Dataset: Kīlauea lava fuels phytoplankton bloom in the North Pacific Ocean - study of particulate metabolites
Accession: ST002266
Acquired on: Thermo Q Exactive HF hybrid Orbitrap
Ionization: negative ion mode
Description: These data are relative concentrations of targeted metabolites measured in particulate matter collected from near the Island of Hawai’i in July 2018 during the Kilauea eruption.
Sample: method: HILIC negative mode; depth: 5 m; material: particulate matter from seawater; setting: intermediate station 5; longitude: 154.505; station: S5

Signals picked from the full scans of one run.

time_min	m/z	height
21.16	228.070	9.2e4
21.16	283.630	7.5e4
21.17	227.705	1.3e5
21.19	176.956	1.8e5
21.20	61.010	1.3e5
21.20	249.971	9.8e4
21.22	271.901	8.2e4
21.23	214.081	2.4e5
21.23	191.975	1.7e5
21.23	61.036	1.4e5
21.23	60.980	1.3e5
21.25	104.985	1.5e5
21.25	212.834	9.6e4
21.25	117.040	8.2e4
21.26	214.832	1.2e5
21.26	61.004	1.2e5
21.26	138.913	6.2e4
21.28	114.935	3.3e5
21.28	214.080	2.5e5
21.28	150.959	1.5e5
21.28	108.019	9.4e4
21.31	222.930	1.7e5
21.31	105.045	1.3e5
21.34	132.056	2.9e5
21.34	145.051	2.1e5
21.34	65.013	1.8e5
21.34	131.035	1.8e5
21.34	122.035	1.5e5
21.34	118.040	1.2e5
21.34	107.024	1.1e5
21.34	207.953	1.1e5
21.34	86.024	9.9e4
21.34	110.035	9.1e4
21.34	123.055	9.0e4
21.34	96.976	7.1e4
21.34	93.008	6.2e4
21.36	60.976	1.4e5
21.37	118.965	2.5e5
21.37	164.939	1.5e5
21.37	228.070	1.1e5
21.37	171.138	9.9e4
21.39	103.988	1.2e5
21.39	156.942	6.8e4
21.40	61.027	2.1e5
21.40	60.975	9.8e4
21.40	237.125	9.2e4
21.40	95.979	6.8e4
21.42	130.983	1.5e5
21.42	258.911	9.3e4
21.43	224.878	5.6e4
21.45	61.011	1.4e5
21.45	203.936	6.2e4
21.46	60.978	9.6e4
21.48	117.040	8.0e4
21.48	111.936	5.3e4
21.50	60.957	1.9e5
21.50	184.937	1.8e5
21.50	194.905	8.6e4
21.50	139.937	8.1e4
21.51	129.055	6.8e4
21.53	159.067	3.2e5
21.53	141.001	3.0e5
21.53	124.039	2.8e5
21.53	191.093	1.2e5
21.53	102.055	1.2e5
21.53	227.057	6.8e4
